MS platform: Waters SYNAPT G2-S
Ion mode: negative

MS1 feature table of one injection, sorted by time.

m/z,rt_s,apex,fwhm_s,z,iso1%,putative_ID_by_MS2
464.300,391,3.2e3,24,-,-,
479.114,391,2.2e3,25,-,-,
463.255,391,2.1e3,17,-,-,
424.142,391,1.9e3,37,-,-,
359.170,391,1.6e3,32,-,-,
593.257,391,1.6e3,36,-,-,
479.228,394,2.4e5,17,-,-,
327.144,394,5.8e4,13,-,-,C16H23O7-
640.332,394,5.6e4,20,-,-,
389.181,394,1.2e4,17,1,16,
229.144,394,7.1e3,25,-,-,
167.108,394,7.0e3,17,-,-,
509.274,394,6.2e3,17,1,35,
527.284,394,6.0e3,13,-,-,
220.098,394,5.4e3,13,-,-,
539.285,394,2.7e3,15,-,-,
516.181,394,2.3e3,25,-,-,
523.252,394,2.1e3,22,-,-,
460.270,394,2.1e3,44,-,-,
411.163,394,1.9e3,44,-,-,
211.134,394,1.8e3,37,-,-,
331.139,394,1.8e3,20,-,-,
403.196,394,1.7e3,44,-,-,
467.227,394,1.7e3,24,-,-,
387.238,394,1.4e3,25,-,-,
467.192,399,2.9e4,20,-,-,
415.197,399,2.1e4,29,1,22,
505.264,399,8.1e3,25,-,-,
429.175,399,3.1e3,15,-,-,
483.186,399,1.3e3,15,-,-,
485.237,399,1.3e3,20,-,-,
305.160,403,1.7e5,17,-,-,
565.300,403,1.1e5,17,1,31,
329.160,403,8.0e4,25,1,16,
622.322,403,7.4e4,29,-,-,
581.296,403,1.9e4,17,1,30,
587.283,403,1.7e4,17,1,34,
319.139,403,1.1e4,20,-,-,
397.148,403,7.4e3,24,-,-,
347.187,403,4.9e3,25,1,31,
441.175,403,4.3e3,17,-,-,
563.284,403,4.0e3,12,-,-,
459.221,403,3.6e3,24,-,-,
405.211,403,2.8e3,20,-,-,
487.254,403,2.4e3,29,-,-,
413.180,403,2.4e3,37,1,21,
507.222,403,2.3e3,25,-,-,
552.245,403,1.4e3,24,-,-,
523.216,403,1.4e3,50,-,-,
441.137,403,1.3e3,32,-,-,
303.126,403,1.3e3,15,-,-,
527.250,406,1.1e4,15,-,-,
583.311,406,9.6e3,20,-,-,
435.223,406,9.5e3,24,-,-,
349.201,406,6.5e3,20,-,-,
427.196,406,5.1e3,15,1,26,
481.205,406,4.9e3,36,1,25,
333.156,406,4.6e3,12,-,-,
225.113,406,4.3e3,37,-,-,
414.221,406,3.6e3,20,-,-,
457.206,406,3.0e3,45,-,-,
391.232,406,2.7e3,15,-,-,
487.237,406,2.3e3,15,-,-,
467.264,406,2.1e3,32,-,-,
415.233,406,1.5e3,45,-,-,
222.113,411,7.1e4,24,-,-,
462.285,411,1.6e4,17,1,30,
227.129,411,1.0e4,17,-,-,
391.196,411,4.7e3,49,-,-,
249.111,411,3.2e3,29,-,-,
531.277,411,1.8e3,45,-,-,
537.269,411,1.3e3,20,-,-,
331.175,414,2.5e5,17,1,13,
446.290,414,1.2e5,12,1,27,
399.162,414,2.2e4,12,-,-,
514.277,414,1.4e4,24,1,36,
568.319,414,1.1e4,21,1,31,
367.139,414,4.1e3,17,-,-,
495.222,414,3.8e3,29,-,-,
493.242,414,3.1e3,17,-,-,
511.217,414,2.9e3,25,-,-,
499.289,414,2.2e3,25,1,29,
440.174,414,1.7e3,17,-,-,
625.356,414,1.5e3,25,-,-,
511.290,419,5.6e4,17,1,28,
624.337,419,3.5e4,17,-,-,
417.212,419,2.8e4,17,1,22,
528.262,419,2.4e4,13,1,29,C26H42NO8S-
497.275,419,1.0e4,17,-,-,
280.621,419,7.8e3,37,2,34,
345.155,419,7.0e3,17,1,20,
464.300,419,6.4e3,12,-,-,
439.194,419,5.7e3,17,1,17,
579.277,419,5.6e3,17,-,-,
389.180,419,5.1e3,20,-,-,
550.244,419,3.9e3,25,1,32,
311.168,419,2.9e3,45,-,-,
463.233,419,2.8e3,20,-,-,
441.211,419,2.7e3,20,-,-,
443.227,419,2.4e3,25,1,24,
392.116,419,2.2e3,20,-,-,
291.123,419,1.7e3,29,-,-,
413.142,419,1.7e3,17,-,-,
427.233,419,1.4e3,25,-,-,
402.195,419,1.2e3,29,-,-,
469.225,423,3.4e4,17,1,25,
509.238,423,1.1e4,17,1,28,
229.144,423,9.4e3,13,-,-,
287.611,423,5.4e3,24,2,37,
495.258,423,4.8e3,17,-,-,
461.237,423,4.3e3,17,-,-,
288.618,423,3.9e3,20,2,30,
493.207,423,3.9e3,13,-,-,
333.207,423,2.2e3,21,-,-,
353.233,423,1.8e3,25,-,-,
483.220,423,1.5e3,25,-,-,
445.243,423,1.5e3,41,-,-,
539.283,423,1.4e3,20,-,-,
531.220,423,1.3e3,24,-,-,
281.621,423,1.3e3,37,-,-,
627.371,423,1.2e3,20,-,-,
465.248,428,6.9e4,15,1,26,
413.216,428,4.2e4,15,1,22,
533.235,428,9.0e3,37,1,27,
455.227,428,6.5e3,15,-,-,
431.228,428,4.2e3,15,1,24,
241.144,428,3.4e3,20,-,-,
253.144,428,2.7e3,20,-,-,
378.100,431,6.2e4,20,-,-,C18H20NO6S-
471.240,431,2.4e4,17,1,29,
444.273,431,1.8e4,17,-,-,
512.259,431,2.9e3,17,-,-,
607.346,431,2.7e3,28,-,-,
405.263,431,1.8e3,49,-,-,
369.172,435,3.4e4,15,-,-,
567.315,435,1.6e4,24,-,-,
517.297,435,4.5e3,20,-,-,
589.297,435,3.8e3,24,-,-,
553.299,435,3.6e3,28,-,-,
463.254,435,1.6e3,25,-,-,
446.290,439,1.1e6,13,1,25,C26H40NO5-
514.277,439,9.4e4,25,1,28,
510.251,439,6.7e3,17,-,-,
611.378,439,3.5e3,20,-,-,
489.269,439,2.9e3,17,-,-,
493.280,439,1.7e3,28,-,-,
224.062,439,1.5e3,32,2,26,
353.199,439,1.4e3,28,1,24,
419.227,443,9.3e3,17,-,-,
431.227,443,3.1e3,17,-,-,
255.160,443,2.4e3,28,-,-,
359.171,443,1.7e3,25,-,-,
395.206,448,1.4e4,13,1,22,
243.160,448,3.1e3,20,-,-,
463.194,448,2.0e3,16,-,-,
383.206,448,1.7e3,13,-,-,
269.175,448,1.7e3,16,-,-,
421.226,451,1.5e4,23,1,23,
453.212,451,4.2e3,16,-,-,
512.268,456,2.9e4,12,1,28,C26H42NO7S-
534.250,456,4.3e3,15,1,33,
471.241,456,1.9e3,15,-,-,
489.214,456,1.3e3,23,-,-,
255.631,456,1.3e3,12,-,-,
393.190,459,2.0e3,23,-,-,
549.305,459,2.0e3,23,-,-,
381.227,459,1.6e3,16,-,-,
223.134,463,1.6e4,20,-,-,
315.253,468,2.0e3,13,-,-,
288.619,471,3.2e3,44,2,33,
493.279,471,2.4e3,16,-,-,
325.184,476,2.3e4,33,1,18,C18H29O3S-
397.223,479,8.8e3,20,1,23,
293.179,479,8.3e3,23,1,23,
441.252,487,1.2e3,16,-,-,
265.147,491,3.1e3,109,-,-,
455.246,496,5.5e3,13,-,-,
573.180,515,1.7e3,23,-,-,
297.243,527,1.5e3,12,-,-,
371.243,527,1.4e3,16,-,-,
299.258,547,1.5e4,12,1,22,
367.245,547,2.0e3,12,-,-,
311.201,555,3.6e3,23,-,-,C21H27O2-
194.906,568,2.5e3,160,-,-,
102.957,568,1.4e3,197,-,-,
116.929,572,2.4e4,173,-,-,
117.929,572,3.1e3,169,1,10,
216.853,572,1.6e3,32,-,-,
327.127,575,7.6e3,25,-,-,
339.199,575,6.4e3,53,1,30,
271.227,575,2.7e3,28,-,-,
299.259,580,2.0e3,20,-,-,
206.898,580,1.2e3,70,1,21,
274.885,583,2.3e3,73,-,-,
238.835,588,2.7e3,65,-,-,
342.872,592,1.9e3,70,1,16,
306.823,592,1.5e3,65,1,33,
100.934,596,7.7e3,160,-,-,
200.859,596,3.1e3,69,-,-,
431.191,596,1.8e3,48,-,-,
222.841,596,1.4e3,73,-,-,
144.923,600,5.9e3,116,1,18,
355.157,608,1.9e4,16,-,-,
136.892,612,1.2e3,141,-,-,
337.205,625,1.6e3,48,1,23,
265.148,636,2.5e4,28,1,13,
383.189,644,1.5e4,16,-,-,
297.153,644,7.8e3,48,1,16,C16H25O3S-
348.894,688,1.6e3,112,-,-,
321.173,752,1.3e3,33,-,-,
134.895,785,4.9e3,228,-,-,
136.892,785,1.9e3,121,-,-,
309.174,788,4.1e3,24,1,16,
279.163,788,1.3e3,28,1,21,
311.168,793,4.5e4,32,1,18,C17H27O3S-
379.155,793,3.5e3,37,1,24,
348.894,793,2.3e3,35,-,-,
129.976,793,1.6e3,53,-,-,
321.210,793,1.5e3,25,-,-,
804.733,793,1.4e3,15,-,-,
293.179,793,1.4e3,177,1,27,
584.802,793,1.3e3,33,-,-,
248.960,796,2.7e4,24,-,-,
112.986,796,2.2e4,25,-,-,
180.973,796,9.5e3,24,1,3,
484.869,796,5.1e3,15,-,-,
264.934,796,4.5e3,24,-,-,
416.882,796,3.1e3,60,-,-,
720.777,796,2.5e3,25,1,27,
568.830,796,2.4e3,28,-,-,
306.918,796,2.1e3,72,-,-,
500.842,796,2.0e3,60,-,-,
652.790,796,1.7e3,48,-,-,
842.777,796,1.3e3,12,-,-,
762.763,796,1.3e3,28,1,21,
694.775,796,1.3e3,20,-,-,
146.939,805,2.0e3,17,-,-,
325.184,805,1.5e3,53,-,-,
134.865,808,2.4e3,17,-,-,
132.868,808,1.7e3,17,-,-,
116.929,813,3.2e4,16,-,-,
117.929,813,3.5e3,16,-,-,
280.621,813,2.0e3,20,-,-,
164.927,813,1.7e3,16,-,-,
114.934,813,1.5e3,20,-,-,
168.989,813,1.3e3,25,-,-,
145.931,825,1.5e4,40,-,-,
235.926,825,8.3e3,43,1,8,
101.941,825,4.8e3,36,-,-,
262.858,825,1.8e3,33,-,-,
307.855,825,1.5e3,33,-,-,
239.903,828,8.8e3,64,1,13,
352.853,828,6.2e3,33,1,12,
420.840,828,3.9e3,33,1,13,
356.830,828,2.9e3,36,-,-,
424.817,828,2.2e3,36,1,18,
488.827,828,1.3e3,28,1,20,
151.923,833,3.4e3,48,-,-,
